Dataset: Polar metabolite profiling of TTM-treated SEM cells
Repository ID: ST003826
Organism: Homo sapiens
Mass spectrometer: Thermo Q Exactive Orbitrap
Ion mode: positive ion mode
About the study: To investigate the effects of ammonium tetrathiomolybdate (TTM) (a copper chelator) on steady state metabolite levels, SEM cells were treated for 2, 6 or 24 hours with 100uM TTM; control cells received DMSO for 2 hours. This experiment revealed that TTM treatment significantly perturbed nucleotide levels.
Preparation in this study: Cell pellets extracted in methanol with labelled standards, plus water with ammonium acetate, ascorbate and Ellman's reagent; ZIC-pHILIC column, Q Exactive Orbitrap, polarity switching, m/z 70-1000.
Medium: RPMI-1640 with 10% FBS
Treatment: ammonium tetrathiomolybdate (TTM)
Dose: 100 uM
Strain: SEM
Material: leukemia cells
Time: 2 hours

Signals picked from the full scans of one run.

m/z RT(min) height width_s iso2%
166.062 6.62 6.5e5 10 -
168.066 6.62 6.1e5 35 -
190.108 6.62 5.8e5 29 -
156.150 6.62 3.8e5 157 -
108.045 6.62 3.0e5 10 -
148.097 6.62 3.0e5 17 -
258.109 6.62 2.5e5 24 -
386.109 6.62 1.9e5 28 -
359.059 6.62 1.6e5 23 -
308.098 6.62 1.6e5 22 -
318.082 6.62 1.5e5 14 -
258.062 6.62 1.3e5 16 -
310.093 6.62 1.3e5 19 -
338.088 6.62 1.2e5 6 -
390.104 6.62 1.1e5 10 -
117.139 6.62 1.1e5 10 -
127.051 6.64 7.9e5 17 -
266.078 6.64 2.1e5 13 -
140.071 6.64 2.0e5 14 -
350.145 6.64 1.8e5 14 -
331.066 6.64 1.5e5 49 -
252.087 6.64 1.5e5 23 -
285.072 6.64 1.2e5 5 -
110.060 6.64 1.1e5 12 -
305.087 6.66 5.3e5 12 -
248.113 6.66 5.2e5 34 -
205.119 6.66 4.0e5 12 -
200.092 6.66 3.5e5 16 -
329.099 6.66 1.4e5 36 -
345.081 6.66 1.2e5 49 -
256.176 6.66 1.2e5 13 -
160.181 6.66 1.1e5 35 -
142.098 6.68 6.7e5 35 -
241.083 6.68 6.2e5 16 -
210.101 6.68 2.0e5 88 -
130.087 6.68 1.8e5 43 -
327.070 6.68 1.5e5 10 -
341.099 6.68 1.2e5 29 -
96.045 6.68 1.2e5 15 -
278.248 6.68 1.1e5 17 -
184.109 6.70 4.5e5 6 -
166.098 6.70 2.7e5 89 -
190.083 6.70 2.5e5 15 -
238.093 6.70 1.4e5 20 -
422.131 6.70 1.3e5 8 -
169.170 6.70 1.1e5 25 -
161.093 6.72 9.4e5 31 -
121.040 6.72 8.8e5 17 -
195.038 6.72 7.9e5 17 -
129.103 6.72 2.4e5 37 -
261.145 6.72 2.1e5 24 -
277.104 6.72 1.6e5 25 -
317.049 6.72 1.3e5 8 -
294.055 6.72 1.2e5 8 -
158.118 6.72 1.1e5 10 -
195.077 6.74 5.3e5 29 -
158.045 6.74 5.2e5 17 -
444.381 6.74 4.0e5 148 -
211.012 6.74 1.6e5 15 -
100.076 6.74 1.2e5 12 -
241.094 6.74 1.2e5 6 -
285.109 6.76 7.7e5 27 -
90.092 6.76 7.0e5 22 -
354.104 6.76 2.2e5 24 -
166.072 6.76 1.5e5 24 -
384.093 6.76 1.4e5 17 -
157.055 6.76 1.3e5 10 -
297.193 6.76 1.1e5 24 -
305.135 6.78 3.0e5 61 -
322.125 6.78 2.9e5 15 -
179.043 6.78 2.3e5 19 -
296.077 6.78 2.2e5 28 -
312.093 6.78 2.1e5 22 -
396.087 6.78 2.1e5 20 -
182.049 6.78 2.0e5 10 -
284.198 6.78 1.6e5 31 -
276.119 6.78 1.5e5 16 -
300.072 6.78 1.5e5 30 -
171.041 6.78 1.2e5 19 -
196.061 6.80 7.6e5 29 -
117.114 6.80 2.1e5 23 -
280.103 6.80 1.9e5 24 -
366.140 6.80 1.9e5 32 -
136.061 6.80 1.8e5 15 -
158.058 6.80 1.7e5 13 -
382.135 6.80 1.6e5 22 -
560.000 6.80 1.6e5 14 -
122.070 6.80 1.5e5 6 -
272.125 6.80 1.5e5 27 -
219.117 6.80 1.5e5 7 -
349.142 6.80 1.5e5 7 -
118.050 6.80 1.5e5 30 -
197.056 6.80 1.4e5 29 -
260.124 6.80 1.4e5 21 -
373.076 6.80 1.3e5 30 -
321.130 6.80 1.2e5 23 -
360.093 6.80 1.2e5 39 -
378.104 6.80 1.1e5 9 -
114.055 6.82 5.4e5 27 -
213.124 6.82 2.6e5 25 -
290.135 6.82 2.5e5 15 -
192.051 6.82 1.6e5 7 -
198.150 6.82 1.5e5 36 -
354.130 6.82 1.3e5 7 -
120.070 6.82 1.2e5 14 -
215.114 6.83 2.9e5 12 -
116.107 6.83 2.0e5 36 -
262.112 6.83 1.9e5 31 -
133.069 6.85 1.6e5 21 -
228.098 6.85 1.6e5 36 -
230.114 6.85 1.2e5 12 -
128.144 6.85 1.0e5 13 -
88.112 6.87 9.3e5 104 -
277.137 6.87 6.3e5 15 -
272.088 6.87 5.5e5 19 -
194.067 6.87 3.5e5 14 -
112.095 6.87 3.4e5 218 -
170.118 6.87 2.3e5 40 -
230.140 6.87 2.3e5 127 -
285.120 6.87 2.2e5 10 -
103.039 6.87 2.1e5 16 -
151.080 6.87 1.8e5 17 -
368.119 6.87 1.7e5 20 -
193.061 6.87 1.5e5 37 -
293.197 6.87 1.4e5 24 -
175.072 6.87 1.3e5 15 -
245.084 6.87 1.3e5 15 -
120.061 6.87 1.2e5 9 -
202.119 6.89 7.7e5 37 -
141.139 6.89 7.6e5 277 -
95.061 6.89 4.8e5 22 -
210.077 6.89 3.6e5 28 -
238.129 6.89 2.9e5 13 -
123.097 6.89 1.4e5 9 -
310.093 6.89 1.2e5 13 -
361.077 6.91 2.4e5 27 -
156.139 6.91 2.2e5 84 -
216.051 6.91 1.7e5 12 -
254.114 6.91 1.6e5 27 -
302.135 6.91 1.3e5 18 -
260.113 6.93 6.8e5 18 -
299.119 6.93 6.5e5 13 -
116.064 6.93 2.6e5 15 -
235.072 6.93 1.2e5 9 -
154.134 6.93 1.2e5 28 -
156.102 6.95 3.3e5 18 -
336.177 6.95 2.7e5 13 -
256.176 6.95 1.3e5 21 -
85.029 6.95 1.1e5 14 -
277.201 6.95 9.9e4 14 -
137.035 6.97 4.6e5 17 -
109.040 6.97 3.9e5 17 -
441.272 6.97 2.8e5 135 -
114.111 6.97 2.5e5 89 -
237.170 6.97 2.1e5 90 -
172.080 6.97 1.8e5 15 -
313.144 6.97 1.7e5 50 -
137.108 6.97 1.6e5 36 -
220.130 6.97 1.5e5 8 -
173.067 6.97 1.2e5 8 -
170.082 6.97 1.2e5 17 -
329.135 6.97 1.1e5 15 -
108.045 6.97 9.7e4 7 -
210.197 6.99 6.7e5 95 -
215.067 6.99 5.8e5 51 -
457.305 6.99 3.6e5 176 -
271.141 6.99 3.4e5 13 -
164.144 6.99 3.2e5 165 -
290.124 6.99 1.8e5 65 -
482.407 6.99 1.6e5 20 -
100.076 6.99 1.5e5 23 -
117.139 6.99 1.4e5 13 -
342.104 6.99 9.6e4 7 -
116.066 7.01 9.2e5 8 -
116.066 7.01 3.8e5 8 -
347.146 7.01 2.0e5 50 -
281.114 7.01 1.3e5 21 -
420.151 7.01 1.3e5 8 -
281.141 7.01 1.2e5 17 -
155.011 7.03 2.7e5 10 -
230.086 7.03 2.6e5 18 -
213.064 7.03 1.9e5 16 -
207.125 7.03 1.4e5 39 -
476.141 7.03 1.1e5 12 -
116.076 7.05 5.0e5 20 -
112.087 7.05 8.7e4 7 -
116.078 7.07 2.9e5 14 -
117.077 7.07 2.4e5 14 -
145.170 7.07 2.1e5 95 -
116.057 7.07 1.8e5 7 -
121.088 7.07 1.5e5 9 -
186.124 7.07 1.4e5 24 -
106.087 7.07 1.1e5 17 -
158.093 7.09 4.8e5 22 -
185.165 7.09 1.8e5 54 -
146.166 7.09 1.8e5 27 -
226.160 7.09 1.3e5 27 -
121.081 7.10 7.8e5 15 -
194.049 7.10 2.8e5 17 -
270.117 7.10 1.7e5 18 -
